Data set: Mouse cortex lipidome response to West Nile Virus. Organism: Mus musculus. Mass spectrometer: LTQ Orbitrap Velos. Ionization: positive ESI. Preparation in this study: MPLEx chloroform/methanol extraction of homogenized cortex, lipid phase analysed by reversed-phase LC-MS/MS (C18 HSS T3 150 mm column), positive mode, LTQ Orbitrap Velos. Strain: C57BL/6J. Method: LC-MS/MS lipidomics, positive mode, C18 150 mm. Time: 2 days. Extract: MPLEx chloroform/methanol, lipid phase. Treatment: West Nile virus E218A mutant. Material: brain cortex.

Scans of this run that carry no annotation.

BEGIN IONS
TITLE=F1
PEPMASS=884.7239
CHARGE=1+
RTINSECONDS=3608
808.7271 100
646.6745 12
826.6154 11
848.6449 5
628.7399 4
664.5050 4
849.7793 3
END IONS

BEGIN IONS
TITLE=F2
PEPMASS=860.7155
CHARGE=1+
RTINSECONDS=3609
784.7118 100
783.9612 25
622.6033 8
782.7841 5
638.5404 4
802.9650 4
822.7343 3
823.8994 3
842.9419 3
801.6906 3
785.5803 3
786.2538 3
676.7668 2
604.8475 2
END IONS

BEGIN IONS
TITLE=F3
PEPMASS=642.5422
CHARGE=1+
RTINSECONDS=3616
624.6686 100
579.5756 27
597.5981 22
625.7720 15
385.4130 13
612.6978 12
264.3185 10
555.6799 6
533.5357 6
293.2629 6
345.2730 5
194.0724 5
606.6229 5
184.1998 5
544.3897 4
607.6365 4
422.4322 4
612.0117 4
289.1127 4
233.7466 4
309.1525 4
204.1223 4
240.3031 4
578.6243 3
586.4276 3
291.1740 3
203.0847 3
332.2301 3
END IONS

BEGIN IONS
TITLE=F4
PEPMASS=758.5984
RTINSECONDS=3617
617.7078 100
184.1115 27
390.8500 16
392.4348 13
393.2554 11
740.7672 11
391.6899 10
368.3232 6
463.2771 5
685.2908 5
366.4415 5
699.3317 3
658.5669 3
494.5722 3
649.6866 3
394.2783 3
365.2897 2
END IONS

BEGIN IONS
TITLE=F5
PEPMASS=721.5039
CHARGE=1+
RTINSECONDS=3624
703.6201 100
537.8456 91
648.7059 79
661.3290 64
702.6469 61
675.7446 58
649.8894 49
391.4519 49
371.1193 48
183.8412 34
659.4517 31
353.1712 29
325.2615 28
438.3651 26
657.8014 24
409.4201 24
589.4111 24
533.4789 22
694.4674 22
623.8747 22
479.2903 21
437.5245 20
411.4069 20
311.0872 19
621.5631 18
563.8191 18
520.6154 18
379.1869 18
END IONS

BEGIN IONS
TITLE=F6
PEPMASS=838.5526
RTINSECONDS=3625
779.6067 100
655.6799 19
653.6569 5
656.7438 3
740.5806 2
820.6101 2
END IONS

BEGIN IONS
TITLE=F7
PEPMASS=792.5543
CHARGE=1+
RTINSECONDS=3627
612.6654 100
630.6991 72
264.2409 60
651.7563 30
183.9577 26
614.7703 20
184.9198 10
508.3923 9
282.1373 7
613.7979 7
694.6266 6
509.0982 6
315.2378 6
628.5944 5
655.7189 5
591.7943 5
607.5817 4
265.0539 4
728.4371 3
631.4364 3
500.4016 3
427.3093 3
749.4318 2
523.2651 2
END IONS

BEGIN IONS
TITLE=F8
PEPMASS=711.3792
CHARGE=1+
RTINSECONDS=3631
337.3053 100
694.3628 50
340.0464 29
665.5647 22
591.5651 22
590.6273 17
693.7380 16
612.6483 13
613.6055 13
692.7830 11
530.5560 11
666.6528 8
425.4379 8
264.3029 7
442.1785 3
664.5701 3
441.2359 3
695.0792 3
311.3153 3
END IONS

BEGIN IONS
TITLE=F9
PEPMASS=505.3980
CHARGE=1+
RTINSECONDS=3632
487.5432 100
469.5479 91
425.0330 68
270.0948 50
387.4098 30
359.3878 28
283.1810 27
222.1461 24
299.1023 22
351.0293 20
252.9162 20
193.1310 18
155.0350 10
373.4418 9
315.1822 6
END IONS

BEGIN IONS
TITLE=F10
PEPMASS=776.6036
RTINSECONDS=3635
385.2732 100
635.5884 84
184.0731 75
392.2925 26
652.5986 24
294.3147 11
634.5785 9
733.5164 9
633.5746 7
185.0775 5
133.1014 4
95.0856 4
109.1005 4
146.9815 3
164.0076 3
629.3041 3
319.9214 3
186.0778 3
173.1523 2
210.0983 2
717.5311 2
320.7507 2
END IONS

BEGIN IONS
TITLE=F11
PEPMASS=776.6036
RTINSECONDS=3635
635.6366 100
392.2241 35
634.6333 15
385.2148 14
758.5941 8
633.6853 6
652.6300 6
733.3827 2
END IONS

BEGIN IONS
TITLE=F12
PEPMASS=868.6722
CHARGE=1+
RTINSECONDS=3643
183.9699 100
868.6826 81
792.7855 32
810.5853 16
683.6650 12
781.6235 8
185.0937 7
661.7267 4
850.7291 4
648.5706 4
832.7887 4
770.6587 3
207.9448 3
630.6797 3
502.2407 3
792.1208 3
809.7983 3
END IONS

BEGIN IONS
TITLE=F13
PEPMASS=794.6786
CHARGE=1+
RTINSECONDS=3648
264.2685 100
265.2718 96
266.2749 26
252.2684 12
282.2790 12
253.2719 11
283.2824 11
616.6301 6
614.6161 5
632.6250 5
284.2854 3
254.2752 3
794.6805 2
END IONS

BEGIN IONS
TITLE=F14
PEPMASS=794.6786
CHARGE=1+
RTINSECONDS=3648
614.6677 100
632.6625 40
613.6815 31
264.2461 29
265.2362 29
612.7037 14
631.6721 12
616.6625 12
266.2402 10
615.6458 5
630.6835 4
602.7160 3
END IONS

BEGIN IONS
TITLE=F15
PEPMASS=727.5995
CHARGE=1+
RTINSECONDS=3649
280.2552 100
281.2681 85
708.8809 55
565.7997 53
629.4910 52
586.6412 46
710.5261 44
709.7670 38
683.6279 30
396.1628 28
378.2456 24
420.2980 24
598.4337 23
672.6631 21
520.0176 21
698.5159 20
359.0352 20
261.2588 20
510.4363 19
208.1063 19
654.6292 19
496.4272 18
441.2903 18
669.7699 17
667.6450 17
627.7500 16
684.5950 15
470.5739 15
END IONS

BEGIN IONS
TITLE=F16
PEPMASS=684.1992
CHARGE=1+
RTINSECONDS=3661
359.0279 100
341.0172 69
355.0695 54
221.0840 39
149.0447 36
225.0425 30
429.0883 26
285.0091 25
239.0945 18
299.0612 16
281.0506 14
400.9842 11
167.0551 8
418.9945 7
223.0632 6
475.0030 5
266.9983 4
324.9862 3
207.0320 3
415.0347 2
209.0113 2
295.1019 2
342.9966 2
227.0217 2
END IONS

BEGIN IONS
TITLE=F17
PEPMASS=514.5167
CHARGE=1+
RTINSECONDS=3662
498.7832 100
478.5596 97
374.2794 82
405.3667 66
327.1846 64
252.2846 45
390.0637 42
429.4552 38
496.2607 20
END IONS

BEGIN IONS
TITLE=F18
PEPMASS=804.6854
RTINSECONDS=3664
761.6479 100
184.0165 95
720.2412 23
681.6172 21
264.2299 21
642.5821 21
745.2823 18
598.7874 12
447.2380 12
663.8578 11
464.2798 11
414.3782 8
462.3117 4
372.0122 4
511.2345 3
748.4065 2
END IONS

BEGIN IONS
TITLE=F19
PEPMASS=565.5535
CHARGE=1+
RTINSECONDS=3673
281.3517 100
282.3525 31
299.3268 27
327.3267 22
475.5735 21
547.5561 20
423.3946 11
310.3301 10
509.1895 9
550.1124 8
213.0502 6
548.5565 6
371.4293 5
156.9926 5
263.3297 5
270.2876 4
508.5363 3
342.0840 3
268.2284 3
341.1344 3
END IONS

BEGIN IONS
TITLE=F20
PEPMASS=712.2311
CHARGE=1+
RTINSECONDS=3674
294.2891 100
695.5347 62
439.4321 45
652.4097 37
653.5056 37
667.5955 32
425.3956 30
456.4087 27
615.6360 25
566.6036 21
550.6729 21
614.5493 19
520.5878 18
578.3961 18
543.3411 18
669.4622 17
694.6262 17
440.3973 17
453.2378 17
654.3960 15
525.5641 15
676.6890 15
300.2808 15
696.6055 15
670.5875 14
624.5283 14
625.9821 14
677.6437 13
END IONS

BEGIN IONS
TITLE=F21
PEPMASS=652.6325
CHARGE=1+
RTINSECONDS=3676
342.2986 100
341.3507 84
267.1802 20
171.1263 19
181.1125 19
169.0757 15
223.1817 13
634.6584 13
155.0446 13
157.1571 13
237.1935 13
170.1302 12
367.1389 12
182.0691 11
173.0595 11
368.2659 11
239.2906 10
213.2218 10
221.1651 10
143.1104 10
593.5925 9
175.1931 9
202.1453 9
214.2245 9
200.9094 9
161.1274 9
184.1823 8
145.9884 8
END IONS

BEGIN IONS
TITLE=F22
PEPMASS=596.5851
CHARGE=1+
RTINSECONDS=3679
578.7071 100
340.3588 70
342.2143 64
527.7030 46
343.1768 38
579.4817 34
498.4407 30
286.3420 28
313.2473 25
362.0149 24
230.0549 19
285.3314 19
555.5778 10
240.2501 10
END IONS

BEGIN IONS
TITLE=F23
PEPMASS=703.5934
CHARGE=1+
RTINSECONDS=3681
184.0729 100
340.2925 67
339.2888 56
685.4681 51
314.2769 35
313.2732 28
95.0853 9
365.2644 9
364.2581 8
364.6505 7
460.0160 6
311.2629 6
516.1780 6
271.8142 6
599.0804 5
457.7179 5
699.4641 5
END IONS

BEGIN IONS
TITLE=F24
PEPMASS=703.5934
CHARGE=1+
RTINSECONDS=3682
685.5397 100
686.5851 16
684.6326 14
624.9713 9
643.4207 5
587.4676 5
390.3065 4
646.2176 4
535.3777 4
423.4483 4
481.1144 4
537.0026 4
545.1882 3
439.6802 3
192.1817 3
592.4600 3
667.5903 3
496.2438 3
559.5358 2
696.1755 2
END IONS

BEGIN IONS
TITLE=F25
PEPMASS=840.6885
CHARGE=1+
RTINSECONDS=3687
184.0728 100
207.9982 52
655.5651 36
667.5070 16
264.2692 15
634.5748 15
120.9652 14
653.9077 14
654.2337 13
214.0819 13
277.7964 13
240.2405 12
216.0394 12
213.8321 11
316.3217 11
119.8866 11
187.9965 10
END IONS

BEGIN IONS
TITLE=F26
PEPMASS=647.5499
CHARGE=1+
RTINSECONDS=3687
629.5688 100
288.2484 62
287.2410 50
342.3484 42
341.4048 32
289.1806 31
343.2905 28
270.3152 18
362.3411 16
363.3994 12
269.2172 9
203.2361 9
630.7236 9
204.1499 7
271.2678 5
344.2721 5
190.1695 5
555.6244 4
361.3721 4
259.3094 4
171.1185 3
201.2106 3
202.2572 3
554.5190 3
535.4838 3
591.0165 3
345.2807 2
189.2173 2
END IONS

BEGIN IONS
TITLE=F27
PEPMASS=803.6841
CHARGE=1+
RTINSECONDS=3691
184.0151 100
185.0980 19
785.6074 18
760.6661 6
668.6486 5
186.0392 4
743.5416 2
END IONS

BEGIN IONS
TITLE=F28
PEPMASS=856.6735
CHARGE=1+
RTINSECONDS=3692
183.9752 100
797.6467 56
796.6753 26
838.0133 10
798.3887 7
673.6794 6
592.3667 4
795.6123 4
821.3878 3
813.6494 3
543.6284 3
758.5588 3
517.6536 3
END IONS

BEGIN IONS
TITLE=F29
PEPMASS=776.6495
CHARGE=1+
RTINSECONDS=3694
183.9895 100
392.2812 25
776.6534 10
758.5591 7
385.2991 5
635.5092 4
END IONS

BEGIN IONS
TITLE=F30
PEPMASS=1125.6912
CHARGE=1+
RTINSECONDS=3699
1011.5320 100
955.5105 90
1067.6029 35
899.4794 30
473.2789 4
475.4117 4
956.5850 3
1108.0763 3
1068.6399 3
474.4218 2
1064.3217 2
1108.9177 2
984.7004 2
843.3932 2
1012.3629 2
END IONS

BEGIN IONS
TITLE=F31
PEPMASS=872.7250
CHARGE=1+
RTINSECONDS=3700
184.0728 100
264.2676 57
616.6022 25
731.5914 12
185.0766 8
164.0073 7
687.6232 7
252.2662 6
120.9656 6
604.5974 6
813.6561 6
459.3348 6
669.5668 6
143.8203 5
456.2079 5
306.7057 5
280.0163 5
552.7652 5
148.9909 5
252.1233 5
273.0594 5
548.3790 5
534.3241 4
584.5533 4
393.0852 4
336.8475 4
END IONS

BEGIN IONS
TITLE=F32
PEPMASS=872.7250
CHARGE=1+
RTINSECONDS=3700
836.7578 100
838.8124 41
749.4777 36
854.6920 30
853.8241 19
425.3139 18
785.4031 17
534.3472 16
837.7036 13
692.7590 12
687.6726 12
710.6401 12
784.7799 11
851.5780 11
812.4486 10
832.8728 9
514.3263 9
633.4674 8
528.5306 8
520.4429 7
813.7638 7
667.7228 7
513.3804 7
565.1891 7
455.1974 7
731.5969 6
700.6218 6
454.5295 6
END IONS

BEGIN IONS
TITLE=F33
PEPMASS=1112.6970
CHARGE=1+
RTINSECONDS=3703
843.3912 100
787.3298 64
899.4535 52
731.2661 23
955.5182 19
675.2076 6
END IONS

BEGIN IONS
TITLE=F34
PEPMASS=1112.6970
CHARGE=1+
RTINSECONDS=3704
1011.5864 100
1067.6248 76
955.5366 49
899.4852 8
1012.4352 3
1068.6682 2
END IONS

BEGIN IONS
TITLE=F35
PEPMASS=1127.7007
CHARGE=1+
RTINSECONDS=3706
1013.5973 100
957.5309 98
1069.7209 82
956.4500 74
1012.6489 64
1109.9091 62
901.4803 44
1067.9468 38
1011.6055 27
958.2133 16
877.4869 16
787.6504 11
1091.7838 11
505.6526 11
1042.6864 10
753.5923 9
520.5776 9
845.4778 9
476.3768 9
654.7385 9
890.0800 8
1080.0773 8
1038.7794 8
274.1952 8
650.4691 8
501.3235 7
765.7244 7
1075.8898 7
END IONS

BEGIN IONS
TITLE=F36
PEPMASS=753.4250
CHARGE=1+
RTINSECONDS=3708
736.7124 100
655.7821 32
709.6097 21
734.6431 18
711.6755 17
735.5992 12
571.6532 10
656.6252 10
411.7838 9
414.2148 9
610.6991 8
294.2599 6
413.1598 6
416.2314 5
164.1824 5
362.2844 5
304.3146 5
363.8224 5
654.6324 4
695.6865 4
393.4401 4
611.4698 3
369.3633 2
278.2349 2
END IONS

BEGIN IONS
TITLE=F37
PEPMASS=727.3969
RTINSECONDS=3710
710.3052 100
351.3346 96
353.3742 55
352.3843 54
333.3589 23
341.9371 20
335.3323 17
339.9693 17
341.0258 11
709.1377 9
334.4068 9
END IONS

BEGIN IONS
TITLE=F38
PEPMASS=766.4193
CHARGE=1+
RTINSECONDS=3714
264.2681 100
184.0731 21
625.5139 19
668.4770 15
339.2888 9
252.2671 7
282.2780 6
164.0098 6
95.0853 5
588.6099 5
705.5625 4
109.1007 4
725.4006 4
186.0781 4
106.8658 4
227.7909 4
246.7867 3
100.1339 3
151.9238 3
261.9136 3
END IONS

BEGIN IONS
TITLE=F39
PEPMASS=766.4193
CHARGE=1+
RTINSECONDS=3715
625.5642 100
586.6895 55
264.2376 40
668.6847 33
723.5397 31
604.6860 17
749.5779 11
623.5770 7
585.8704 6
627.3799 6
588.7362 5
624.6298 5
184.0001 5
652.4708 4
619.6398 4
651.7642 3
748.4124 3
643.7354 3
657.6029 3
616.9688 3
406.4284 3
707.7058 2
580.5789 2
482.2417 2
441.1967 2
412.9369 2
634.7957 2
END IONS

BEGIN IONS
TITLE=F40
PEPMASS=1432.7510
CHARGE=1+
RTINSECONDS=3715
1415.0431 100
781.3802 46
1124.1191 39
1047.7583 33
1335.0629 30
1229.2467 25
825.4441 24
784.1095 23
1262.5404 22
1004.2405 22
1398.0814 21
726.4234 19
1342.8354 18
1304.1207 18
683.5812 18
544.2618 17
779.4701 17
798.4678 17
782.5244 16
867.2032 16
1056.8765 15
1372.8940 15
662.4290 15
788.6876 14
764.7811 14
973.9089 13
1055.7896 12
956.9467 12
END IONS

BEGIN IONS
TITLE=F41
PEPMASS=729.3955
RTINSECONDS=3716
184.0745 100
606.5948 53
252.8902 51
97.1015 51
433.6782 50
594.5078 48
106.8656 47
293.8208 47
146.1646 44
163.2002 41
473.3985 40
END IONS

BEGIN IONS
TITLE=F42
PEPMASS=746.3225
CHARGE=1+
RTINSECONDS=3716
605.5730 100
183.9844 42
604.5194 17
727.6908 10
703.5941 9
647.6357 8
728.6659 8
603.6317 6
648.5140 5
729.6218 4
685.6940 3
392.2711 3
393.3227 3
702.8365 2
378.2458 2
368.3373 2
END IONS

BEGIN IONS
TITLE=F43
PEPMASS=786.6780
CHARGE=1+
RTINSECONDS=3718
624.6770 100
184.1028 39
786.6803 28
743.6077 13
645.5784 8
625.2863 5
606.7092 5
727.7822 5
502.5528 2
503.2962 2
769.6254 2
601.6016 2
END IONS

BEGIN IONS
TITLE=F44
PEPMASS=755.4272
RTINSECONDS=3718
711.6410 100
712.6178 89
737.6215 83
736.5286 54
695.5396 52
614.7776 45
697.5431 37
667.6829 24
657.6570 23
696.6283 20
364.3660 19
738.4977 19
393.4078 18
392.4113 18
574.4272 16
487.4119 12
442.4474 12
386.2844 9
592.6116 9
690.7264 9
414.2783 9
583.4415 9
395.2581 8
698.3623 8
505.2831 8
510.5441 8
391.2991 8
638.6361 7
END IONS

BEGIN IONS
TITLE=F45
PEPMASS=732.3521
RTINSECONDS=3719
732.3527 100
184.0729 41
369.3354 3
341.3036 2
130.1560 2
288.3587 1
404.0110 1
263.0954 1
505.0031 1
282.2777 1
394.8469 1
188.0863 1
204.8188 1
700.0060 1
677.8644 1
145.0147 1
132.0249 1
364.4254 1
172.8511 1
703.5529 1
278.3042 1
134.1475 1
110.0398 1
END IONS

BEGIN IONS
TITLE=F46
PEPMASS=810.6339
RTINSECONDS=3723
669.6382 100
751.5619 42
648.7068 25
630.7164 20
421.3368 17
184.0316 14
627.6576 8
420.3114 8
422.3948 8
792.8184 7
767.6149 6
628.7236 5
629.7321 5
670.5012 4
393.2739 4
712.6534 4
390.3836 4
391.4368 4
498.4533 3
603.6510 2
264.3170 2
END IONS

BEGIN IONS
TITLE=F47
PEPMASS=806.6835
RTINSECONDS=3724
626.6393 100
264.2438 39
644.6837 37
628.6850 12
278.2641 5
614.6750 4
627.3325 3
END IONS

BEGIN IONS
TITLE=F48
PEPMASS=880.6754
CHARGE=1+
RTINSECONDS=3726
793.5071 100
183.9942 50
837.5713 23
880.6652 16
739.6597 7
821.7163 6
862.8147 4
594.5821 3
820.7577 3
695.6128 3
496.2944 2
END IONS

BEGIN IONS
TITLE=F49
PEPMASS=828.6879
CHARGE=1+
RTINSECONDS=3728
769.4213 100
184.0513 79
810.5994 39
648.7269 24
811.7509 21
666.7747 21
576.4916 18
804.2272 17
558.3660 15
412.3201 12
488.4901 12
754.6062 11
592.6874 10
703.6183 10
792.8445 8
809.8621 8
670.5928 7
748.6438 7
645.2638 7
637.7665 7
730.4353 6
523.3856 6
316.1756 5
636.4591 5
223.9742 4
575.6298 4
720.6161 4
586.4695 3
END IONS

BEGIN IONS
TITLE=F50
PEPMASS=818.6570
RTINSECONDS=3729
184.0482 100
638.6860 95
656.7036 38
800.6542 19
262.2433 17
720.5953 16
657.7784 10
492.5985 9
790.9978 9
774.8418 8
594.2714 8
436.0125 8
496.2029 7
677.9896 7
184.7819 7
640.6426 7
494.1480 7
524.4666 7
737.1910 6
424.1016 6
740.3761 5
801.6361 5
391.6525 5
233.2580 5
706.8497 4
744.7928 3
721.5272 3
748.1962 3
END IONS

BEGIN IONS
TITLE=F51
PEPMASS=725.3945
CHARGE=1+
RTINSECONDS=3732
351.3885 100
708.2471 57
339.9420 26
333.3270 24
627.5604 20
633.8734 4
605.5115 4
681.5416 4
431.3353 4
364.1787 3
187.0794 3
400.9059 3
340.8829 3
443.4374 2
365.4252 2
END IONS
